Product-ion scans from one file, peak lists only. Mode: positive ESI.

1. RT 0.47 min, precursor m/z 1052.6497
#mz,Height
441.273,100
853.305,95
436.555,91
582.962,90
665.522,85
531.107,85
618.391,79

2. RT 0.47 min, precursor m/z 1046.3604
#mz,Height
942.610,100
502.313,93
459.293,88
705.120,88
881.513,87
1005.586,85
840.811,81
415.255,77
445.939,70

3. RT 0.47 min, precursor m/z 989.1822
#mz,Height
916.570,100
898.565,94
573.350,93
854.537,88
441.273,85
661.399,81
459.283,81
415.250,75
810.508,72
679.418,68
529.327,67
811.499,66
705.427,64
619.393,62
439.257,60
443.282,58
503.308,57
938.167,57
442.267,47

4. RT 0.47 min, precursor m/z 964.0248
#mz,Height
415.257,100
872.550,98
503.307,95
485.297,85
441.272,84
722.461,80
810.500,71
547.340,70
459.283,64
899.541,60
854.531,60
943.584,60
784.486,56
916.584,54
414.270,54
723.448,53
520.328,51
617.385,50
696.440,49
546.348,48
502.324,47
483.281,43

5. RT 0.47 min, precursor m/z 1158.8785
#mz,Height
441.267,100
943.584,92
986.588,76
1004.631,76
1136.696,73
1092.702,72
987.616,69
546.354,69
1047.953,67
436.783,64
1030.636,63
738.451,62
855.538,61
415.258,58
584.014,57
603.470,56

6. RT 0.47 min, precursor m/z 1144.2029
#mz,Height
441.271,100
1030.639,95
485.297,85
1136.699,72
529.322,67
1118.698,67
942.596,66
1141.188,62
678.427,60
854.533,56
986.599,54
1048.657,53
705.427,52
573.350,52
503.316,50
458.300,50
502.325,48

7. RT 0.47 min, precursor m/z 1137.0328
#mz,Height
1030.644,100
441.269,90
415.254,47
943.579,46
766.478,45
414.270,45
916.574,44
573.348,44
634.402,41
459.289,37
632.808,36
1092.677,36
485.295,36
610.584,33
502.319,33
529.316,33
985.856,31
678.433,30
608.389,30
595.124,30
740.457,29
584.834,29
503.193,26

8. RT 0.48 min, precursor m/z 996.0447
#mz,Height
415.254,100
943.575,59
441.272,57
810.512,48
987.603,42
485.293,42
503.309,41
854.531,41
459.282,40
898.560,37
547.333,35
573.347,31
723.448,29
442.273,27

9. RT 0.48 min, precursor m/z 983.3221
#mz,Height
441.273,100
898.558,90
573.350,79
529.323,52
828.520,51
546.347,48
679.416,47
414.270,47
591.364,47
485.297,45
415.255,45
899.546,42
854.540,41
767.475,40
872.548,40
619.381,37
459.281,37
503.312,37
916.569,36
943.578,35
635.390,35
766.477,35

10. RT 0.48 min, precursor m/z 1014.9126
#mz,Height
441.270,100
485.299,80
1004.622,65
767.479,60
696.434,54
1011.599,50

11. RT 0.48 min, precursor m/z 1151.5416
#mz,Height
942.591,100
485.295,75
441.269,71
573.343,68
459.281,62
764.332,59
916.539,58
617.388,57
591.367,53
634.405,52
540.929,50

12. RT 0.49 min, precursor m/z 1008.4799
#mz,Height
441.271,100
529.331,85
547.339,82
1004.629,78
872.555,73
760.038,69
677.244,67
528.824,58
485.300,57

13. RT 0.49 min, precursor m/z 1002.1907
#mz,Height
810.521,100
634.413,86
591.368,82
580.437,81
438.905,71

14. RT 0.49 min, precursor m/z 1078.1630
#mz,Height
441.270,100
1074.657,68
987.611,65
943.565,58
485.299,42
784.491,42
854.541,42
573.349,38
1075.652,36
1030.644,35
855.536,34
898.562,34
1031.649,33
459.285,33
547.333,33
766.484,31
415.255,31
414.271,30
529.324,30
678.430,29
811.488,29
916.574,28

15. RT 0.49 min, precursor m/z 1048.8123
#mz,Height
986.620,100
1030.636,86
441.270,41
458.294,41
485.299,40
617.377,38
1031.640,36
899.559,36
503.311,35
740.466,35
942.581,35
767.463,34
415.258,34
828.522,32
811.502,32
679.423,31
678.412,29
414.272,29
750.449,29
530.324,29
547.338,28
722.453,28
529.327,28
837.518,27
898.570,26
766.483,26

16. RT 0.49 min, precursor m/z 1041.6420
#mz,Height
485.299,100
441.271,98
1030.634,89
899.547,55
679.414,51
942.578,47
635.394,47
573.346,47
617.380,46
415.256,45
529.325,45
547.332,41
1031.632,41
872.536,40
591.362,40
810.510,37
414.270,37
784.496,35
442.272,34
811.496,33
459.284,33
900.549,33
1028.802,33
855.529,32
881.529,32
503.315,31
705.427,31
458.293,30

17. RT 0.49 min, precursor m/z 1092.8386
#mz,Height
811.498,100
899.561,97
415.256,92
898.568,90
502.325,89
529.325,85
485.295,84
441.272,81
546.349,79
573.350,75
1031.645,73
1074.647,71
810.509,69
590.377,66
503.312,64
943.566,64
635.394,62
459.281,60
414.271,60
960.608,60
678.436,58
439.259,57
740.482,55
617.369,53
458.299,51
636.315,50

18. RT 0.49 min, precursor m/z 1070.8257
#mz,Height
441.270,100
898.560,62
1030.639,61
485.299,40
415.256,38
529.326,38
459.283,37
1031.638,33
784.491,33
854.542,32
634.398,31
439.259,30
986.603,29
458.294,29
740.467,27
547.336,27
899.555,27
810.514,26
767.466,26
617.379,25
705.431,25
916.558,25
855.525,24
925.549,23
943.590,22
414.273,22

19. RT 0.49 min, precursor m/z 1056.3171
#mz,Height
441.270,100
898.558,99
414.270,94
485.297,55
1030.650,51
943.593,45
767.480,44
529.326,43
590.369,40
1005.632,39
960.599,39
1032.633,39
899.569,39
766.485,38
872.532,36
1031.630,35
617.374,33
793.486,33
502.319,33
459.285,32
546.347,32
916.569,32
680.431,29
878.406,28
547.336,27
669.777,27

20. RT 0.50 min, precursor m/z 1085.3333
#mz,Height
441.271,100
529.325,53
960.598,52
459.285,46
942.600,46
767.469,45
679.419,43
485.299,43
1016.634,42
1030.646,41
1048.663,41
943.576,37
810.506,36
503.313,36
547.336,33
787.234,32
678.430,31
705.426,31
458.295,30
1074.665,30
635.393,30
546.348,30
899.558,29
573.349,27
503.717,27
793.498,27
615.363,27
560.845,26

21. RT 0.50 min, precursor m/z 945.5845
#mz,Height
441.272,100
459.283,96
415.256,96
485.301,76
898.559,51
767.471,49
916.569,48
872.544,48
942.579,47
679.419,47
529.321,46
458.293,46
854.528,44
899.556,40
828.518,40
784.494,39
652.420,38
617.379,38
855.532,37
635.399,35
547.339,33
811.504,31
589.732,31
766.478,30
696.439,29

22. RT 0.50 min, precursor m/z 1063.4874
#mz,Height
441.273,100
987.604,48
485.297,47
899.560,47
415.256,46
459.281,45
679.422,44
573.349,41
986.613,41
784.489,39
898.563,39
828.525,36
1039.652,34
1048.643,32
661.403,32
872.534,32
1030.638,31
854.531,31
590.373,31
812.507,30
855.528,29
652.429,29
943.596,29
503.308,29
810.509,28
678.428,27
766.478,27
722.467,27
635.388,26

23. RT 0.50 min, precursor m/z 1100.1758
#mz,Height
441.270,100
810.505,44
1004.608,40
969.577,38
485.301,34
503.319,34
899.567,34
459.282,32
573.347,32
546.354,31
793.483,30
881.536,28
766.487,27
890.521,27
936.510,25
617.370,23
406.562,22
447.529,22
404.236,21

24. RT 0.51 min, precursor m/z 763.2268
#mz,Height
415.256,100
459.283,92
740.465,55
679.418,50
591.370,49
635.390,48
432.276,35
503.311,34
441.272,32
547.337,28
520.335,27
661.402,25
549.013,24
652.417,23
441.446,22

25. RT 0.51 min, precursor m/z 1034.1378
#mz,Height
485.298,100
415.254,85
441.274,83
872.549,39
591.364,38
590.375,37
899.558,36
855.530,34
414.270,33
1030.652,32
960.589,32
854.537,32
458.295,31
898.572,30
767.473,30
810.510,29
811.496,28
529.327,27
573.351,26
705.436,25
635.390,24

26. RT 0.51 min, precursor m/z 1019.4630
#mz,Height
485.297,100
441.271,97
415.257,90
899.558,80
634.396,71
767.476,70
811.488,69
459.284,66
662.395,64
942.580,62
529.318,57
705.424,56
503.310,55
439.253,54
986.597,51
458.297,44

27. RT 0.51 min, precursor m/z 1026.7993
#mz,Height
943.574,100
898.563,98
441.270,94
459.286,88
678.431,87
529.325,82
960.607,75
723.441,71
899.554,71
415.258,71
828.521,65
414.273,64
942.577,62
856.529,58
502.312,57
1004.633,57
987.592,53
485.292,52
573.352,52
810.509,52
591.357,51
546.355,50
916.564,50
944.580,47
547.334,46
548.355,46
446.412,44
988.599,44
696.434,43

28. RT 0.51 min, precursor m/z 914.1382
#mz,Height
415.252,100
529.324,58
441.272,56
898.557,53
458.296,50
591.371,39
414.269,37
855.529,34
459.282,34
617.381,33
634.401,32
485.302,31
547.346,30
655.698,30
503.308,30
810.514,29
809.443,29
416.468,28
651.908,27
573.354,26
442.130,25

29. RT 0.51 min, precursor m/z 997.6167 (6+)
#mz,Height
1532.937,100
2952.041,93
5525.412,89
4587.618,86
1590.459,86
441.270,85
899.555,82
1339.829,78
1112.450,78
1288.620,78
1315.803,78
943.581,74
2327.170,68
415.251,67
1004.624,64
810.515,62
608.391,60
882.538,59
529.321,58
459.294,50
414.268,48

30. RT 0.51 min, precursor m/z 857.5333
#mz,Height
415.256,100
441.270,91
828.513,48
503.306,46
459.281,45
547.335,42
414.273,41
678.428,40
722.452,39
529.321,37
591.370,35
520.334,35
458.296,31
810.505,29
635.390,29
808.410,28
546.351,26
855.519,26
485.299,25
740.460,25
767.469,24
573.349,24
442.393,22
533.796,22
531.335,21
487.307,20

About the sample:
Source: Homo sapiens
MS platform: Thermo Q Exactive Orbitrap
Method: positive polarity, reversed-phase C18
Strain: LNCaP AI
Material: LNCaP AI cells
Extract: butanol-methanol (1:1)
Run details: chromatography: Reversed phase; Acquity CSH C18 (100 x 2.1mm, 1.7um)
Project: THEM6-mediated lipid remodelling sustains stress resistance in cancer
